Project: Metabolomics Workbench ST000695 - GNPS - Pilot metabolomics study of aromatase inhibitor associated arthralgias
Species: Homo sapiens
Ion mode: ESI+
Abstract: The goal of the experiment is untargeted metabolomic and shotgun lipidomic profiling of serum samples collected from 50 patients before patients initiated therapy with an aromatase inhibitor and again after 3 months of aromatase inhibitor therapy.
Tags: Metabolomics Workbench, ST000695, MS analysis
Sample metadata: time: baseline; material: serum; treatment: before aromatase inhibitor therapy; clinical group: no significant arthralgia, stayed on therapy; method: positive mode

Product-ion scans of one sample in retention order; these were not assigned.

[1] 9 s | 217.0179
m/z 74.9273 [9], 83.0453 [6], 98.9698 [100], 111.0379 [20], 115.9568 [15], 133.9666 [16], 155.0617 [47], 157.0094 [20], 158.0038 [57], 173.0670 [21], 173.0764 [25], 175.9748 [21]

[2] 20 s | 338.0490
m/z 71.0347 [20], 73.0322 [4], 88.0595 [20], 90.0579 [4], 105.0838 [3], 143.0538 [3], 177.0328 [99], 179.0294 [100], 230.0257 [2], 232.0298 [8], 283.0312 [4], 285.0283 [16]

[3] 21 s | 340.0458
m/z 71.0383 [12], 73.0356 [7], 88.0647 [11], 90.0616 [5], 105.0908 [3], 107.0877 [2], 177.0441 [32], 179.0404 [100], 181.0373 [32], 232.0448 [8], 234.0410 [5], 285.0462 [6], 287.0425 [13], 340.0422 [2]

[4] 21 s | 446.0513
m/z 71.0391 [6], 88.0641 [8], 177.0434 [70], 179.0403 [100], 181.0377 [22], 196.0684 [6], 230.0468 [8], 232.0443 [17], 234.0410 [5], 283.0494 [15], 285.0468 [67], 287.0427 [37], 336.0528 [7], 338.0511 [45], 339.0482 [4], 340.0462 [58], 342.0471 [5], 391.0565 [6], 393.0449 [8], 395.0481 [4], 444.0614 [5], 446.0566 [7]

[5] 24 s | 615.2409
m/z 112.8964 [26], 114.8926 [26], 136.9388 [23], 138.9364 [14], 218.9426 [16], 234.9146 [10], 236.9125 [23], 262.7542 [10], 270.8220 [13], 276.9003 [17], 292.8770 [32], 294.8722 [29], 316.9158 [15], 318.9222 [20], 336.8983 [14], 434.8308 [25], 516.6721 [15], 516.8486 [13], 516.8945 [15], 524.1987 [12], 597.2267 [28], 615.2414 [100]

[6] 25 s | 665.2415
m/z 112.8949 [37], 136.9405 [72], 218.9446 [41], 220.9443 [37], 234.9203 [69], 292.8754 [99], 294.8748 [54], 300.9457 [33], 308.8513 [32], 310.8432 [42], 316.9170 [56], 320.9115 [31], 332.8990 [33], 468.7808 [38], 472.8728 [42], 496.8990 [36], 566.7540 [51], 566.9261 [43], 567.3198 [100], 582.8909 [36], 605.2506 [34], 665.2350 [52]

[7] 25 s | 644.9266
m/z 112.8963 [34], 136.9400 [40], 218.9434 [33], 234.9189 [39], 268.8301 [27], 284.8038 [14], 284.9752 [20], 292.8746 [85], 300.9463 [50], 308.8486 [20], 316.9162 [55], 332.8947 [16], 366.8037 [14], 448.8155 [67], 464.7827 [28], 464.9535 [42], 480.9273 [45], 546.7879 [100], 546.9498 [31], 562.7553 [20], 562.9288 [15], 644.9341 [67]

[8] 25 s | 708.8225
m/z 136.9407 [17], 218.9430 [12], 234.9176 [50], 316.9180 [51], 332.8927 [59], 414.8969 [41], 430.8622 [3], 430.8821 [3], 512.8721 [91], 528.8404 [14], 594.8699 [2], 610.8477 [100], 708.8256 [55]

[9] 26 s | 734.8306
m/z 112.8982 [28], 136.9430 [31], 234.9161 [21], 276.9001 [41], 292.8762 [100], 308.8479 [44], 316.9191 [29], 318.9200 [14], 440.9104 [37], 456.8776 [27], 472.8378 [16], 472.8575 [38], 498.9253 [17], 538.7397 [14], 538.8757 [27], 538.8970 [22], 554.8539 [92], 562.9450 [14], 570.8318 [19], 578.7541 [19], 636.6937 [39], 636.8657 [86]

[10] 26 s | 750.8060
m/z 112.8956 [9], 136.9392 [8], 218.9427 [9], 234.9223 [7], 276.9052 [5], 292.8752 [58], 300.9510 [11], 308.8461 [8], 316.9215 [16], 374.8712 [5], 390.8497 [8], 398.9111 [5], 456.8859 [9], 472.8554 [36], 488.8138 [6], 554.6729 [6], 554.8562 [29], 570.8336 [35], 652.8246 [27], 652.8548 [4], 693.8514 [5], 750.8080 [100]

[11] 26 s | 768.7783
m/z 234.9160 [21], 292.8727 [38], 294.8722 [54], 310.8488 [40], 316.9230 [23], 332.8923 [14], 392.8580 [12], 414.9035 [13], 472.8549 [14], 474.8550 [38], 488.8212 [12], 490.8150 [41], 570.8264 [17], 572.8438 [82], 586.8083 [15], 588.7900 [26], 588.8063 [38], 668.7952 [16], 670.7843 [14], 670.8127 [38], 719.3988 [23], 768.7826 [100]

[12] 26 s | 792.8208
m/z 136.9400 [14], 218.9431 [15], 220.9408 [10], 234.9168 [26], 236.9160 [15], 300.9453 [10], 316.9188 [47], 318.9178 [41], 332.8937 [31], 334.8924 [26], 414.8979 [21], 416.8953 [27], 496.8971 [28], 498.8926 [29], 512.8685 [22], 514.8723 [46], 594.8787 [19], 596.8735 [74], 610.8487 [12], 612.8455 [65], 694.8459 [37], 792.8301 [100]

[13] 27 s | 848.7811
m/z 234.9169 [13], 292.8781 [51], 308.8428 [10], 316.9210 [21], 332.8927 [22], 390.8497 [8], 414.8944 [12], 456.8755 [12], 472.8519 [32], 488.8335 [17], 496.9081 [9], 512.8807 [8], 554.8589 [28], 570.8304 [51], 594.8770 [12], 610.8445 [15], 652.8355 [26], 668.8048 [18], 750.8100 [38], 799.4420 [9], 799.4658 [13], 848.7809 [100]

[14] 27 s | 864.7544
m/z 218.9422 [10], 234.9169 [10], 292.8760 [37], 308.8482 [17], 316.9236 [16], 332.8915 [16], 390.8485 [12], 472.8584 [33], 488.8285 [32], 496.9056 [10], 504.8044 [9], 530.8381 [7], 570.8318 [42], 586.8032 [40], 594.8746 [14], 610.8403 [7], 668.8073 [36], 684.7761 [8], 766.7596 [12], 766.7867 [30], 815.4745 [11], 864.7658 [100]

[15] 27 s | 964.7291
m/z 234.9135 [19], 294.8769 [16], 308.8545 [14], 310.8456 [14], 316.9205 [13], 472.8554 [22], 528.8482 [20], 572.8273 [41], 586.7946 [15], 588.7957 [58], 612.8375 [21], 670.8107 [16], 686.7764 [32], 768.7737 [17], 768.7867 [15], 768.8113 [13], 784.7501 [51], 866.7332 [26], 866.7635 [42], 866.8248 [24], 915.5534 [48], 964.7263 [100]

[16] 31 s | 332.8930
m/z 136.9401 [100], 234.1895 [3], 234.9151 [78], 272.9478 [4], 332.8946 [21]

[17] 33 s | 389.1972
m/z 105.0672 [7], 105.0735 [27], 106.0746 [29], 116.9726 [11], 121.0709 [4], 122.0723 [6], 195.0357 [30], 222.7857 [8], 222.8921 [10], 227.1716 [15], 291.0681 [20], 291.1118 [29], 371.0558 [23], 389.1914 [100]

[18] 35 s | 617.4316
m/z 117.0876 [2], 117.0968 [2], 131.1035 [3], 133.0853 [5], 145.1250 [4], 175.1317 [4], 177.1152 [4], 415.2135 [4], 425.1375 [11], 437.1883 [7], 453.1630 [53], 584.2628 [15], 600.4427 [27], 608.9268 [14], 617.4404 [100]

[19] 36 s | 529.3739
m/z 119.0843 [23], 120.0858 [12], 135.0864 [25], 159.1321 [5], 328.2009 [26], 416.2118 [22], 453.1519 [23], 453.1657 [15], 453.1819 [23], 455.1655 [15], 455.1851 [23], 529.3702 [100]

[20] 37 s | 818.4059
m/z 119.0850 [11], 135.0804 [2], 267.1211 [2], 281.1376 [5], 387.1794 [22], 404.2049 [12], 415.2101 [100], 432.2368 [51], 818.4042 [16]

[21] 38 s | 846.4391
m/z 119.0861 [12], 135.0807 [4], 281.1389 [8], 415.2104 [100], 432.2374 [39], 846.4394 [15]

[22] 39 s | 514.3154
m/z 55.0575 [1], 83.0886 [2], 100.1128 [18], 117.0712 [1], 119.0850 [8], 135.0789 [2], 281.1353 [1], 281.1488 [1], 415.2082 [13], 454.1611 [2], 497.3490 [1], 497.3891 [1], 512.6616 [1], 514.3127 [100]

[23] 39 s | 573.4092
m/z 177.1111 [3], 185.0141 [3], 233.0450 [2], 259.0614 [3], 379.1013 [3], 453.1565 [13], 453.1738 [5], 471.1586 [4], 511.1198 [2], 513.1763 [100], 564.8798 [4], 564.9011 [3], 573.4067 [35]

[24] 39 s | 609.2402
m/z 116.9670 [8], 134.9770 [2], 195.0350 [100], 609.2386 [40]

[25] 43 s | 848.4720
m/z 119.0859 [16], 120.0887 [6], 135.0801 [4], 281.1380 [5], 282.1414 [4], 415.2108 [68], 416.2148 [100], 417.2174 [62], 432.2376 [31], 433.2409 [47], 434.2435 [30]

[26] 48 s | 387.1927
m/z 83.0502 [6], 105.0694 [2], 175.0148 [32], 227.0447 [3], 231.0797 [6], 257.0552 [3], 258.0641 [3], 275.0697 [8], 313.1194 [15], 314.1222 [47], 331.1303 [90], 369.1863 [2], 370.1864 [73], 387.1924 [100]

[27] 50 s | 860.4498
m/z 119.0855 [7], 133.0997 [3], 281.1371 [4], 295.1534 [4], 415.2089 [20], 429.2266 [100], 432.2379 [8], 437.1913 [6], 446.2526 [62], 473.2579 [3], 474.2587 [3], 860.4547 [12]

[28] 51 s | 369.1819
m/z 55.0559 [3], 83.0515 [11], 175.0149 [6], 227.0444 [6], 257.0601 [14], 313.1222 [100], 352.2447 [3], 369.1857 [50]

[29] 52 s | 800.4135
m/z 119.0853 [12], 135.0796 [3], 281.1364 [8], 313.1201 [16], 369.1809 [62], 386.2088 [31], 415.2101 [100], 432.2377 [30], 791.5388 [2], 800.4073 [17]

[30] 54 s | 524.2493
m/z 321.0264 [2], 331.1262 [12], 339.0320 [3], 377.0917 [6], 387.1918 [10], 395.1001 [17], 433.1489 [8], 450.1479 [2], 451.1627 [100], 507.2206 [7], 524.2480 [8]

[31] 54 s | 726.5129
m/z 59.0512 [1], 89.0632 [1], 119.0869 [3], 133.0885 [3], 159.1380 [1], 191.1243 [2], 203.1589 [3], 312.1608 [9], 358.2657 [3], 415.2110 [18], 432.2261 [3], 437.1836 [1], 438.2001 [2], 442.2932 [3], 453.1826 [2], 718.0079 [1], 726.5051 [100]

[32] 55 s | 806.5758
m/z 59.0515 [1], 115.1124 [1], 145.1264 [2], 159.1415 [2], 173.1542 [1], 391.1618 [2], 391.1821 [1], 392.1723 [2], 392.1902 [1], 392.2189 [2], 392.2480 [1], 405.1549 [1], 437.1442 [1], 437.1916 [22], 438.1960 [23], 789.5629 [3], 806.5739 [100]

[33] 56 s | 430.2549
m/z 119.0867 [4], 133.0648 [100], 133.1015 [2], 151.0733 [2], 251.1270 [67], 263.1287 [9], 279.1225 [21], 370.1877 [2], 385.2024 [13], 395.1794 [8], 413.1957 [38], 413.3472 [3], 430.2579 [66]

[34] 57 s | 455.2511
m/z 59.0625 [29], 119.0870 [3], 120.0909 [1], 239.1486 [1], 240.1527 [1], 420.3289 [1], 438.2327 [5], 453.6911 [2], 455.2534 [100]

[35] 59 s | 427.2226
m/z 59.0631 [100], 89.0688 [20], 119.0850 [58], 120.0863 [11], 140.0796 [12], 284.1818 [18], 409.3282 [7], 410.2768 [7], 410.3205 [49], 410.3405 [21]

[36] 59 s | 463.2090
m/z 59.0629 [15], 59.0791 [2], 381.1156 [8], 418.2147 [2], 422.1761 [4], 445.3112 [5], 463.2102 [100]

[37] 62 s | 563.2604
m/z 59.0630 [11], 116.9679 [1], 134.9766 [1], 195.0362 [14], 503.0828 [8], 561.4796 [5], 563.2678 [100]

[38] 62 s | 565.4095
m/z 59.0633 [3], 89.0628 [2], 103.0820 [2], 104.1100 [3], 133.0851 [4], 159.1385 [6], 189.1492 [2], 195.0381 [9], 203.1579 [4], 217.1770 [2], 371.0611 [2], 371.2923 [2], 505.2178 [3], 505.2329 [3], 505.3152 [3], 506.2351 [27], 509.2120 [2], 547.1966 [2], 548.2667 [4], 548.2842 [4], 556.8955 [18], 565.4062 [100]

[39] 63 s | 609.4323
m/z 89.0631 [3], 116.9698 [9], 134.9791 [2], 145.1247 [2], 147.1007 [2], 159.1480 [3], 173.1622 [3], 177.1127 [2], 189.1472 [3], 195.0359 [100], 549.3446 [5], 592.2896 [2], 609.4376 [71]

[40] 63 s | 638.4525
m/z 59.0508 [2], 89.0623 [2], 103.0773 [1], 115.1120 [1], 133.0877 [3], 145.1228 [3], 147.1008 [2], 159.1375 [3], 191.1323 [2], 203.1666 [4], 217.1801 [1], 261.2084 [1], 270.7114 [1], 323.2276 [1], 369.2446 [1], 505.2345 [2], 526.3883 [1], 603.2727 [2], 621.3184 [3], 629.9457 [15], 636.4056 [2], 638.4556 [100]

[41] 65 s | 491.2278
m/z 59.0614 [12], 159.1130 [2], 195.0339 [7], 239.1715 [3], 371.2215 [8], 405.2618 [4], 413.3378 [3], 431.2218 [13], 432.2063 [5], 491.2280 [100]

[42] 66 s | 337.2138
m/z 59.0628 [26], 99.0863 [3], 105.0752 [1], 119.0879 [2], 133.0635 [9], 142.0854 [3], 157.1035 [4], 159.1168 [5], 187.1147 [6], 201.0458 [10], 216.9467 [8], 221.1210 [2], 256.9584 [5], 279.0944 [15], 337.2174 [100]

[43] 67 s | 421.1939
m/z 198.9578 [2], 254.8869 [4], 421.1977 [100]

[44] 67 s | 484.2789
m/z 59.0637 [12], 119.0886 [2], 133.0856 [4], 159.1070 [1], 175.1389 [2], 177.1122 [1], 265.2190 [1], 291.2360 [2], 317.2430 [1], 327.1985 [6], 389.3402 [3], 403.3342 [1], 403.3557 [4], 403.3781 [2], 413.3342 [1], 413.3514 [2], 426.2186 [1], 431.3475 [13], 449.3622 [7], 467.3668 [14], 467.4010 [1], 484.2780 [100]

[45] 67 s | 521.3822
m/z 59.0513 [6], 89.0636 [5], 133.0909 [17], 195.0278 [5], 218.0988 [2], 373.1443 [13], 504.2137 [27], 504.2349 [46], 504.2546 [20], 521.3810 [100]

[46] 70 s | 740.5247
m/z 133.0869 [2], 177.1362 [9], 263.1210 [11], 327.0790 [17], 343.1851 [6], 397.2016 [14], 740.5323 [100]

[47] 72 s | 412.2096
m/z 100.1085 [11], 119.0844 [83], 129.0705 [8], 133.0659 [51], 135.1147 [6], 142.0750 [4], 148.8895 [7], 157.0993 [25], 161.1103 [9], 163.1111 [2], 169.0942 [18], 184.1145 [49], 201.1262 [8], 231.1194 [25], 262.1454 [12], 293.0077 [16], 319.2177 [13], 359.2981 [7], 377.3075 [39], 381.1878 [18], 395.2500 [7], 412.2146 [100]

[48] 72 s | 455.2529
m/z 59.0629 [74], 455.2503 [100]

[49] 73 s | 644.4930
m/z 59.0528 [3], 115.1215 [1], 159.1297 [1], 159.1413 [2], 173.1461 [2], 173.1579 [1], 217.1750 [3], 231.1940 [1], 327.1998 [2], 333.2601 [2], 397.2025 [1], 415.2556 [5], 627.4634 [14], 644.4922 [100]

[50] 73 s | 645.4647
m/z 59.0507 [3], 103.0779 [2], 115.1123 [2], 133.0873 [3], 147.0980 [1], 159.1407 [4], 173.1528 [4], 191.1264 [3], 219.1564 [1], 231.2476 [2], 276.2120 [2], 636.9501 [6], 645.4643 [100]

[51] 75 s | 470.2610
m/z 59.0614 [15], 59.0678 [5], 117.0946 [10], 133.0849 [2], 274.2735 [6], 291.2652 [9], 389.3412 [17], 417.3330 [14], 453.3777 [24], 470.2643 [100]

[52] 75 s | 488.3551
m/z 119.0846 [20], 119.0960 [3], 133.0683 [15], 133.0898 [5], 135.0818 [9], 165.0889 [11], 177.1129 [3], 231.1073 [7], 253.1446 [5], 277.2123 [10], 321.2461 [5], 359.2100 [39], 415.2122 [61], 417.3668 [6], 435.3681 [3], 471.2704 [19], 471.3221 [75], 488.3499 [100]

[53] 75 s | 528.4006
m/z 59.0523 [3], 62.0635 [9], 89.0608 [5], 133.0846 [18], 185.1418 [10], 213.1457 [6], 363.2761 [29], 371.2357 [15], 387.2829 [91], 457.3764 [33], 493.3893 [9], 511.3416 [43], 511.3704 [43], 511.4025 [100]

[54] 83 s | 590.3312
m/z 104.1081 [8], 146.9841 [2], 247.2090 [3], 291.2345 [3], 407.2525 [5], 447.2695 [3], 487.2212 [3], 531.2439 [100], 573.3982 [22]

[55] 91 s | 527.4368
m/z 59.0635 [25], 104.1090 [2], 219.1763 [5], 240.1013 [2], 327.1974 [2], 333.2012 [2], 338.2736 [2], 365.1479 [3], 385.2789 [3], 386.2760 [16], 407.1767 [2], 455.1925 [2], 467.1837 [2], 467.2717 [3], 468.2780 [12], 469.1528 [3], 492.3784 [2], 497.7802 [2], 502.3311 [3], 509.2877 [6], 510.3747 [2], 527.4397 [100]

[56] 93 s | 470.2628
m/z 59.0627 [48], 124.1156 [2], 292.2357 [5], 310.2473 [3], 319.2666 [3], 350.3439 [4], 368.3476 [3], 389.3331 [4], 392.3477 [5], 398.3542 [6], 406.3742 [3], 415.3561 [4], 416.3582 [38], 417.3347 [4], 433.3646 [3], 434.3695 [38], 434.3965 [2], 435.3439 [7], 452.3767 [6], 453.3262 [9], 453.3477 [4], 470.2640 [100]

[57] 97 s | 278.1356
m/z 68.0539 [8], 69.0360 [6], 80.0568 [8], 96.0452 [20], 97.0508 [11], 98.9741 [33], 103.0546 [5], 105.0643 [5], 105.0745 [5], 107.0723 [16], 133.0657 [99], 135.0576 [3], 157.1008 [3], 158.0141 [100], 176.0191 [12], 218.0290 [17], 218.0641 [29], 261.1288 [7], 261.2458 [63], 261.2599 [11], 278.1385 [55]

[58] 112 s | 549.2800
m/z 59.0628 [17], 104.1075 [1], 184.0746 [15], 195.0387 [10], 437.1788 [2], 489.0374 [1], 489.2106 [5], 504.3310 [5], 513.2332 [1], 532.1787 [9], 549.2805 [100]

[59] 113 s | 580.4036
m/z 104.1081 [2], 184.0731 [13], 504.3432 [7], 522.3537 [100], 580.4012 [11]

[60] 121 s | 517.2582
m/z 104.1055 [3], 105.0726 [4], 119.0484 [2], 119.0853 [24], 133.0622 [5], 195.0335 [3], 217.0195 [1], 237.1442 [1], 237.1620 [2], 301.2110 [2], 319.2032 [2], 383.1755 [2], 383.1921 [2], 397.1638 [4], 434.9577 [2], 458.2343 [2], 458.2973 [11], 459.2477 [4], 499.3701 [3], 500.3041 [6], 500.3941 [4], 517.2590 [100]

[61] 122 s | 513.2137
m/z 104.1081 [3], 184.0742 [7], 185.0767 [5], 186.0764 [5], 195.0354 [2], 232.9835 [5], 319.1962 [5], 393.1833 [2], 457.1507 [100], 495.3516 [3], 513.2161 [54]

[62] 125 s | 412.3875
m/z 59.0618 [87], 87.0478 [2], 100.1158 [4], 117.0924 [6], 119.1039 [4], 123.1163 [6], 217.0099 [3], 218.0220 [35], 293.0102 [19], 377.3418 [11], 395.2689 [34], 412.3847 [100]

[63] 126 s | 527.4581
m/z 89.0610 [19], 90.0647 [5], 133.0861 [37], 134.0891 [8], 177.1125 [16], 178.1130 [7], 221.1400 [5], 222.1428 [3], 239.1483 [3], 240.1504 [3], 283.1767 [4], 284.1764 [3], 327.2000 [84], 328.2037 [100], 454.1239 [4], 510.1853 [9], 510.4058 [39]
